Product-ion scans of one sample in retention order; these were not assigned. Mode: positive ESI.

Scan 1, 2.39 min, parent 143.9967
m/z intensidad
82.0279 100
84.0513 76
88.0248 84
88.9542 87
99.9744 29
101.0946 61
121.9652 52
125.9914 61
127.0804 47

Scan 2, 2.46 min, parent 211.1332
m/z intensidad
95.0514 48
95.0882 62
99.0486 60
110.1014 32
135.0842 38
149.0601 100
153.0881 50
168.0998 45
169.1246 19
175.0914 38
177.1174 59
193.1480 20
195.1257 39
211.1299 92

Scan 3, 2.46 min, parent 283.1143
m/z intensidad
123.0477 52
123.0830 39
179.0753 57
185.1027 53
187.0715 28
196.1295 22
197.1274 39
199.1000 30
201.1699 37
204.9716 32
207.1060 38
211.0988 55
223.1337 57
225.1187 37
237.0116 50
238.9529 40
248.1573 37
259.0053 38
265.1067 40
265.1617 44
281.1434 32
283.1127 100

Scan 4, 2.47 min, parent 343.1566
m/z intensidad
97.0366 38
105.0359 49
149.0650 33
151.1107 44
153.0695 42
163.0730 100
164.0801 33
165.0951 65
166.0928 64
167.0652 58
176.0475 41
177.1068 49
185.1379 47
189.1217 45
201.0177 41
209.0875 54
218.1317 35
219.0310 52
221.0332 39
261.1469 40
281.1608 59
315.0832 45

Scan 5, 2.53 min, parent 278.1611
m/z intensidad
105.0746 23
120.0800 26
123.0782 41
136.0610 31
149.0237 30
149.0722 24
151.0756 24
169.0883 20
179.0726 21
182.1234 24
187.1095 30
188.0706 20
191.0869 25
207.1336 51
213.0702 22
225.1485 30
242.1470 29
243.1218 100
244.1215 21
260.1519 29
261.1427 68
262.1371 25

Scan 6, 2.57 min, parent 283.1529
m/z intensidad
81.0764 28
109.0610 26
149.0917 31
150.0594 27
158.9942 31
165.0942 42
167.0730 27
167.1013 26
187.1287 27
196.0432 25
201.0149 32
209.0790 30
216.0375 25
222.0364 38
227.0814 35
235.1668 26
243.1349 28
249.1480 30
251.0880 55
259.0598 29
265.1441 38
283.1532 100

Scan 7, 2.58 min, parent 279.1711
m/z intensidad
86.0975 71
87.0976 66
117.0669 56
121.0274 47
123.0456 46
149.0189 56
151.1083 59
155.0980 54
167.1038 36
169.0781 64
179.0940 25
205.0940 52
207.1418 59
218.1112 43
225.1158 56
233.1712 52
243.1214 49
243.1561 100
243.2186 53
251.0815 57
251.1224 16
259.0854 45

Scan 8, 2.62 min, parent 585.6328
m/z intensidad
117.0711 51
188.1060 48
191.0622 48
248.9062 47
249.1171 62
253.0887 100
268.0830 48
269.1353 58
278.0990 52
283.1489 73
316.0789 51
325.1698 52
351.1865 48
354.0384 56
354.1993 48
356.1399 50
357.1235 48
365.2310 49
495.1047 47
551.2959 47
567.7534 49
579.9633 62

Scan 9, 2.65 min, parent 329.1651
m/z intensidad
89.0704 47
98.9849 50
101.0985 59
127.0377 62
149.0624 50
149.1085 42
154.1189 44
161.1066 50
162.0719 86
174.0589 44
199.1475 46
215.0828 63
227.1543 49
245.0260 49
257.1081 43
269.1347 100
277.1217 56
286.1423 49
289.1193 60
295.1916 43
299.1493 51
327.2054 45

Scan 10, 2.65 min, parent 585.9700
m/z intensidad
139.0405 41
181.0450 49
181.0945 45
211.0907 67
226.1158 51
249.1037 53
267.1397 41
299.1596 54
321.0567 52
323.1403 43
323.1689 47
329.1753 48
345.0035 43
354.2178 57
368.7038 42
403.9702 50
473.2607 61
485.1319 43
499.2000 52
543.1435 53
575.2856 57
585.9661 100

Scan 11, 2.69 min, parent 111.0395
m/z intensidad
74.9788 69
87.0053 100
88.0229 67
93.8747 58

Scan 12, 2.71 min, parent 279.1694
m/z intensidad
86.0945 49
87.1002 46
110.8599 40
120.0795 100
121.0797 41
149.0212 32
158.1155 57
166.0858 32
167.0960 42
169.0857 32
175.0755 38
190.0880 37
191.0897 51
203.0775 43
205.0967 44
220.1061 47
235.0600 60
243.1565 50
245.1320 36
252.0524 32
256.1402 49
259.0980 38

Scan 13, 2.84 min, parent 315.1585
m/z intensidad
89.0592 44
99.0423 39
117.0732 44
120.0802 100
137.0925 34
149.0609 73
166.0851 42
172.0480 34
205.0854 36
211.0753 62
212.0877 36
223.0683 33
233.0800 60
253.1393 33
255.0438 39
277.1617 39
279.1406 72
280.1949 40
295.1284 34
297.1450 38
299.1393 36
313.1641 36

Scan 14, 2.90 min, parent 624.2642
m/z intensidad
137.0552 24
155.0657 26
165.0542 50
191.0732 32
197.0811 100
198.0439 23
243.1534 21
247.1030 24
257.1115 26
307.1517 26
315.2242 29
319.1227 44
331.1192 23
338.1956 25
352.1718 22
371.1051 23
406.1750 27
449.0327 28
535.9083 24
545.3235 24
577.1231 39
593.3100 27

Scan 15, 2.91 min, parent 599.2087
m/z intensidad
129.0703 23
163.0681 22
167.0715 43
168.0610 24
182.0510 32
189.0861 46
220.0383 30
233.0804 26
243.1596 27
249.1148 45
250.1106 23
263.0939 38
318.2243 22
321.1674 26
325.1340 27
343.1121 24
354.1956 28
369.2157 27
405.0620 22
423.0373 31
427.1441 28
599.2048 100

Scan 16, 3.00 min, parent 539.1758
m/z intensidad
120.0778 34
137.0203 38
159.0793 45
161.0713 36
162.8245 36
175.9261 41
179.0725 38
181.0482 44
187.0850 41
191.0264 34
193.0844 36
197.0826 43
217.1403 50
219.1017 87
227.1094 40
239.0879 44
259.1235 38
267.1576 100
325.0910 69
481.2169 42
526.9901 44
537.1703 68

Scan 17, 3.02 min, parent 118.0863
m/z intensidad
98.9572 36
118.0880 100

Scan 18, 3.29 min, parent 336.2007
m/z intensidad
120.0799 42
144.1188 44
153.1309 38
159.7972 44
165.1129 32
173.0847 34
184.0681 42
209.1190 100
225.1663 37
227.1277 93
239.1309 31
245.1350 33
247.1373 38
283.1524 85
286.0281 29
293.1796 32
301.1597 37
302.1667 29
302.2208 36
302.9781 31
326.6555 37
328.1483 42

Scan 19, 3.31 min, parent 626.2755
m/z intensidad
86.0975 38
152.0529 47
181.0571 47
181.1187 36
183.1092 39
184.0696 37
201.9713 35
209.0960 34
242.1499 39
281.0805 34
284.1738 37
291.1341 56
297.1456 100
300.1542 36
315.1593 63
339.1723 34
365.1891 40
371.1279 35
491.3960 35
510.1548 40
557.5350 37
567.1376 36

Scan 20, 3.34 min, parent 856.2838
m/z intensidad
131.0825 22
137.0646 25
165.0619 22
181.0509 100
199.0618 37
223.1010 23
241.0717 24
258.0655 24
263.0714 22
279.1410 21
297.2066 27
313.0900 29
314.1038 23
327.1589 23
331.2021 23
343.1074 27
425.2154 23
461.1400 47
473.2093 25
475.2656 22
527.1729 37
527.2185 22

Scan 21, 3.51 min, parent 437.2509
m/z intensidad
81.0084 46
127.0804 53
140.0716 38
163.0758 83
167.0729 67
177.1306 42
180.1089 44
185.1297 41
211.0901 50
241.1365 39
265.1358 36
285.0709 65
329.6735 39
330.2079 35
331.1442 52
350.2335 44
383.1613 45
401.2582 47
419.2923 41
423.3359 46
435.2299 42
437.2557 100

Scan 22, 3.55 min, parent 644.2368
m/z intensidad
98.0950 44
111.0421 51
123.0830 54
163.0758 49
167.0718 55
183.0691 58
195.0786 52
227.1336 60
228.0663 44
241.0934 44
311.2277 44
314.0890 46
331.0648 50
391.1801 55
407.7915 45
417.1547 100
449.0962 56
481.2610 54
525.2989 44
608.3083 53
626.9430 47
642.1559 57

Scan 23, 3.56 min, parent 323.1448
m/z intensidad
93.0693 17
101.0925 14
151.0935 12
151.1106 13
161.0864 16
168.1460 20
173.1318 22
176.1740 16
181.1481 13
183.1388 19
225.1215 18
237.1247 16
245.7423 16
257.1305 16
258.1931 14
265.1486 13
266.1465 15
268.3271 14
301.1297 17
306.2010 14
321.2055 18
323.1469 100

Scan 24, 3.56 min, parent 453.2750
m/z intensidad
140.0706 48
141.0897 45
155.0681 44
155.0928 57
166.1362 50
169.0856 47
171.1001 48
190.0851 46
194.0883 51
203.1426 46
225.1096 43
236.1828 47
267.0878 48
278.1785 42
295.1537 46
320.2274 41
395.1286 42
405.1219 54
415.1786 46
419.1332 42
450.2929 43
451.2737 100

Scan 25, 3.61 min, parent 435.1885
m/z intensidad
108.0521 27
121.0381 56
122.0419 25
134.0717 33
167.0856 28
175.1122 28
191.1087 32
196.1042 40
215.1178 29
225.0379 34
225.0946 28
227.1363 27
229.1510 31
235.0994 36
235.1664 26
249.1385 27
265.1646 36
266.0783 30
266.1334 31
325.0442 34
338.1953 27
435.1925 100

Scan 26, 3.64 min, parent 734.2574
m/z intensidad
137.0643 36
140.0455 39
181.0482 100
182.0503 42
187.0793 36
189.1622 43
193.0869 37
199.0884 36
199.1081 40
221.1008 39
227.0852 39
270.1633 34
329.1462 46
343.1016 85
345.1337 36
356.1094 39
357.1042 36
373.1101 46
538.2018 51
556.0381 39
578.2930 38
713.2358 43

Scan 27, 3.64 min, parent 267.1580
m/z intensidad
99.0382 44
137.0969 37
161.1418 23
171.1129 24
176.1897 4
179.1149 35
183.1006 33
184.8536 4
191.1031 30
203.1396 28
206.0313 14
209.1475 39
221.1097 36
223.1659 47
233.1768 37
249.1506 30
250.1400 28
253.1800 37
267.1543 100

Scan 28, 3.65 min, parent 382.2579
m/z intensidad
93.0654 41
125.0047 36
165.0975 41
169.0907 55
193.1064 39
205.0880 38
208.9235 45
231.1566 49
233.1496 38
250.9457 57
254.0477 36
262.2155 69
290.2094 43
291.2100 46
299.1149 41
307.0818 42
318.3305 41
363.1707 43
363.2440 37
365.2649 42
366.2610 41
382.2606 100

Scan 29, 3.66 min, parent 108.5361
m/z intensidad
90.9432 29
98.5121 100
99.5632 13

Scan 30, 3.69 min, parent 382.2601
m/z intensidad
123.1138 54
133.0999 56
151.0789 52
185.0945 38
187.1095 44
192.1822 59
195.1256 58
199.1196 48
203.1398 47
261.0889 38
276.2159 55
290.2123 52
295.1470 48
326.1277 43
330.2078 43
348.2459 43
349.2520 43
365.1550 43
367.2206 41
367.2701 39
380.2183 42
382.2605 100

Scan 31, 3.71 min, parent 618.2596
m/z intensidad
137.0669 18
188.1088 21
193.0844 15
197.1050 26
231.1991 21
232.0644 15
237.0881 20
245.1351 18
246.9218 19
263.1649 15
285.1849 21
287.9410 17
335.0917 18
337.1290 15
349.2037 15
349.8839 24
356.1175 15
401.1307 25
429.1350 19
551.2911 15
615.3788 17
618.2586 100

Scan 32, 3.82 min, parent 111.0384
m/z intensidad
79.0203 94
81.0334 72
87.0038 91
88.0266 65
99.0118 83
100.0499 100
109.0360 71

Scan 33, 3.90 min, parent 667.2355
m/z intensidad
137.0994 17
138.1676 19
181.0839 18
209.1391 17
247.1342 18
251.1284 21
295.1982 30
297.0660 17
298.1566 22
351.1782 17
408.1324 19
417.1455 20
423.7448 23
440.1414 20
441.1563 20
447.2104 20
496.0472 19
497.2833 21
502.0424 21
577.0847 17
578.1310 22
667.2347 100

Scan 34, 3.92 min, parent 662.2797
m/z intensidad
107.0502 35
137.0785 44
161.0612 38
161.0865 33
167.0728 61
181.0509 58
195.0673 35
205.0455 41
209.0809 100
211.1391 36
229.1512 38
238.0931 34
245.1413 39
278.1620 40
297.1791 33
318.1924 36
319.1505 36
359.1400 40
456.1078 34
472.2539 33
489.1996 39
577.6963 34

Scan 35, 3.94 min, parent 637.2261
m/z intensidad
131.0871 100
137.0949 52
151.0765 54
165.0517 55
169.1013 66
183.0610 56
222.0879 46
256.9810 66
267.0459 46
267.1661 48
319.1035 55
325.1772 56
374.7177 46
381.2454 54
401.0792 59
416.1517 75
434.2320 67
455.2636 53
523.2732 46
591.2590 49
635.2327 50
635.3281 55

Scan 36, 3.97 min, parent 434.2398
m/z intensidad
113.0919 72
124.0465 58
153.0549 64
155.1045 57
181.0467 63
183.1552 61
187.0960 87
207.1404 60
247.1720 61
264.9062 63
270.1378 60
286.1293 71
295.2224 71
303.0788 100
323.0907 58
361.2871 71
379.2104 61
383.2004 79
399.1746 66
414.2278 68
417.2394 60
434.2446 74

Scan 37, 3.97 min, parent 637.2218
m/z intensidad
137.0623 58
162.0696 55
163.0429 69
181.0520 68
207.0774 55
229.0702 53
277.1552 72
308.9558 60
311.1506 58
315.2033 55
320.1566 64
343.1198 66
387.1643 53
396.1380 56
419.2437 70
441.1443 58
523.1733 54
552.0760 73
574.1522 60
601.3514 61
635.2030 100
637.2180 98

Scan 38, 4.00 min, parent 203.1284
m/z intensidad
79.9207 3
91.0496 22
98.9890 27
105.0727 20
111.0827 26
111.1030 10
129.0919 31
151.0815 35
157.0889 26
160.0840 31
162.0038 20
177.9837 27
181.0253 20
181.1618 6
185.1152 23
186.1104 30
187.0961 18
193.1067 29
203.1300 100

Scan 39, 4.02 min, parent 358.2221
m/z intensidad
105.0340 33
119.0433 35
149.0626 44
151.0742 39
153.0992 33
154.0945 36
156.0701 33
163.0739 100
191.1366 31
193.1620 33
204.0932 49
249.1167 41
277.1388 40
280.0388 51
289.1812 37
291.0972 37
295.1610 44
299.1258 33
323.2173 42
324.1924 35
329.1110 42
329.1506 42

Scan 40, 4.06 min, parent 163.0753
m/z intensidad
74.9255 5
84.9587 42
105.0336 58
108.0564 56
118.9911 5
137.0483 58
139.9822 32
150.9299 20
163.0784 100

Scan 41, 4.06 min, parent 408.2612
m/z intensidad
87.0465 50
123.0786 58
145.0943 50
172.0533 56
177.1253 62
239.1219 58
251.1223 74
253.1552 76
281.1607 55
293.1765 63
310.1519 60
316.1603 52
326.1099 77
327.2165 50
337.1510 53
346.2642 65
355.2216 100
371.2278 63
372.2128 59
373.2206 53
389.2087 50
390.2188 65

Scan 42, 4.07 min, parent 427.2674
m/z intensidad
114.0919 6
137.0623 6
140.0717 6
143.0328 6
143.1089 8
167.0704 6
170.0981 7
211.1335 7
225.1456 8
251.1949 7
271.1516 7
295.1917 7
307.1937 8
375.2105 15
385.1252 7
392.0810 6
393.2589 7
394.3516 6
409.2180 7
419.0198 6
425.2427 8
427.2654 100

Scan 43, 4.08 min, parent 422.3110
m/z intensidad
120.0866 27
123.0853 28
130.9824 30
132.0197 28
154.0969 32
165.1270 34
171.1133 26
229.1431 100
230.1463 29
245.1353 26
266.1404 27
268.9562 30
269.1732 100
270.1794 39
277.2182 29
293.9054 30
322.2052 33
358.0900 29
370.2695 38
379.1639 26
385.2601 38
407.1776 27

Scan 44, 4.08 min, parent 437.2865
m/z intensidad
95.0495 50
101.0586 40
157.0750 58
157.1148 51
171.0977 54
173.0980 41
225.0681 66
229.1484 51
235.0875 41
256.0863 61
283.1477 46
293.0745 45
329.2407 46
333.1987 60
343.2229 57
371.1858 64
375.2297 42
401.1748 54
404.2906 70
435.2267 84
435.2716 76
437.2840 100

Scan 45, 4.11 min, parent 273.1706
m/z intensidad
110.9416 30
122.1101 100
125.0604 100
164.0470 9
173.1136 64
188.1061 66
201.1586 57
211.1045 74
211.1277 51
217.1404 60
218.2756 9
222.1518 31
250.9365 93

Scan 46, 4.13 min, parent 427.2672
m/z intensidad
117.0884 30
119.0844 29
123.1144 30
139.1110 31
183.0987 45
201.1615 37
211.1319 31
219.0428 36
221.0776 37
235.1668 30
245.1539 29
258.1039 30
284.1487 31
317.1615 33
329.1144 35
395.2907 33
402.1987 34
405.0983 37
408.3297 32
409.2501 30
425.2730 47
427.2651 100

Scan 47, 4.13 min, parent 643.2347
m/z intensidad
84.0532 44
106.0837 35
113.1109 41
137.0716 34
143.1041 33
176.0819 43
191.0721 100
209.0789 80
225.0800 38
312.1823 38
323.0907 34
361.2077 49
362.9780 34
363.0879 38
385.1273 39
399.1626 40
417.1529 34
452.6841 51
468.1462 37
510.2497 36
549.9807 43
568.3271 34

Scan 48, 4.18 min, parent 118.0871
m/z intensidad
117.0561 20
118.0872 100
118.1145 35
118.1599 9

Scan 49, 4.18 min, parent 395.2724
m/z intensidad
118.0878 100
120.0893 25
125.0982 26
137.0949 19
151.0741 22
153.0942 28
162.0721 31
163.1495 21
209.1135 22
224.0790 23
227.1516 19
237.1648 26
239.1435 23
259.0854 21
259.1590 24
267.1499 21
278.1920 46
315.1644 27
320.1531 19
359.1930 20
390.9403 22
393.2697 23

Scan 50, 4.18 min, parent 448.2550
m/z intensidad
95.0824 8
155.0699 44
166.0596 9
171.1060 9
173.0801 14
174.0828 8
188.1007 8
189.1100 10
199.0917 10
203.1060 8
217.1114 9
227.1285 25
243.1238 10
245.1353 16
302.1416 8
389.1763 24
412.2880 9
413.2206 11
414.2181 17
415.2601 9
433.2084 100
434.2104 11

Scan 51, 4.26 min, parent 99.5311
m/z intensidad
80.9940 100
99.5323 79

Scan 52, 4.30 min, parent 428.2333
m/z intensidad
79.0521 70
106.0796 62
109.0609 55
114.0919 65
143.1064 68
167.0755 60
175.0756 77
201.1135 60
205.0854 66
208.1457 62
211.1218 74
212.1688 68
267.1562 58
284.0682 57
293.2138 58
331.1912 100
373.2336 56
387.2070 57
395.2462 65
395.2881 55
399.4008 70
426.2532 67

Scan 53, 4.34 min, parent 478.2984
m/z intensidad
105.0705 47
143.1040 63
163.1164 51
193.1618 52
199.1364 62
227.1305 49
251.9420 46
265.8711 51
293.7928 49
301.1747 49
305.2177 52
329.0998 49
342.8876 48
343.1858 58
347.1339 46
373.1969 53
383.2040 55
418.1817 47
443.2568 100
461.2893 51
470.0663 57
478.2930 74

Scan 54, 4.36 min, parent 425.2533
m/z intensidad
90.9793 32
101.0606 28
111.0819 19
114.0898 18
141.0946 17
153.0548 24
168.0740 16
203.0691 17
223.0891 21
287.1389 17
290.1481 17
293.2071 18
328.1270 18
341.1671 20
364.2403 17
367.2132 19
387.1994 22
407.2913 22
409.1254 27
423.2397 22
423.2993 22
425.2486 100

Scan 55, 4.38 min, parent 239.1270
m/z intensidad
105.0338 24
112.0814 21
117.0926 36
160.9654 36
163.0769 100
164.0826 25
198.9401 14
218.1110 40
221.1140 63
222.1532 26
223.1157 32
239.1248 90

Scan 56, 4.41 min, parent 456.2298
m/z intensidad
107.0872 11
125.1025 14
143.0826 11
168.1125 12
171.0949 11
211.0957 41
239.1274 100
239.1709 13
240.1298 12
241.1311 16
245.1848 9
247.1466 9
267.1176 24
347.2041 9
374.2480 9
383.1260 10
397.2303 10
419.2513 11
453.2421 11
454.2584 8
454.3686 12
456.2278 45

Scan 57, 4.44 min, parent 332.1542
m/z intensidad
95.0843 32
105.0328 31
114.0897 24
129.0917 26
135.0819 32
143.1231 40
149.0115 34
149.0616 100
150.0641 37
155.1028 35
163.0757 31
189.0889 32
212.0905 20
213.0615 38
227.1454 23
239.0726 23
251.1601 25
261.1885 25
279.2273 21
292.1425 26
313.2332 20
314.0570 23

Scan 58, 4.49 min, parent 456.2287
m/z intensidad
131.9305 40
169.1193 52
172.1080 40
213.0882 39
213.1108 52
231.0872 39
239.1709 36
245.0510 38
248.0257 46
261.1242 40
267.1236 40
284.1451 49
306.1769 37
401.2780 37
403.2875 48
405.2540 43
418.1084 43
421.2850 48
436.2639 40
437.3275 35
454.2882 42
456.2321 100

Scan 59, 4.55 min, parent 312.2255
m/z intensidad
107.0503 100
119.0822 37
130.0762 43
133.0655 49
143.1231 44
151.1083 62
172.0794 47
181.0867 45
203.1711 41
209.1192 40
217.1170 58
219.1399 42
230.1364 50
275.1583 55
277.1750 58
289.0689 38
293.2220 43
294.1610 38
295.2223 41
297.1404 53
297.1646 63
310.2415 61

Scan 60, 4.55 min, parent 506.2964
m/z intensidad
131.0757 49
141.0922 100
181.1295 52
185.0973 54
223.1337 47
227.1255 56
241.1335 49
245.1362 93
284.1487 46
301.1713 75
359.1440 49
360.1468 49
365.2274 54
367.1484 49
414.1831 48
428.0652 47
448.2876 57
453.7379 62
471.2007 49
471.2501 68
472.2739 59
488.2946 56

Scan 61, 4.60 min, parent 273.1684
m/z intensidad
139.0711 56
145.1039 44
147.1175 36
191.1388 48
195.1313 32
227.1283 83
232.9314 45
255.1566 100
256.1753 56
258.2444 32

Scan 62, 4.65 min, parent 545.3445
m/z intensidad
125.0961 37
127.1142 32
165.0953 39
181.1110 34
187.1125 36
193.1261 37
224.0346 45
229.0733 33
254.1686 40
257.2011 32
309.1692 31
365.1442 47
378.0270 33
491.3705 33
507.2414 40
509.2806 33
509.9942 34
510.3225 37
525.3358 30
535.6652 31
543.3903 35
545.3437 100

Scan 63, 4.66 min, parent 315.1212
m/z intensidad
77.0588 60
137.0903 40
138.1257 32
149.0606 100
171.1004 26
179.0913 32
189.1082 31
205.0770 31
210.1843 27
232.9285 38
251.1697 38
251.1981 32
257.0161 34
277.1831 35
277.2181 26
278.2518 31
278.3015 45
280.0786 48
281.1699 46
281.2176 28
287.1525 26
298.1669 35

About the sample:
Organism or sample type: Homo sapiens
Acquired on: maXis
Sample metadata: clinical group: healthy; material: skin swab, Arm; time: week 8; method: C18 positive ESI, maXis Q-TOF; treatment: personal products resumed
Study: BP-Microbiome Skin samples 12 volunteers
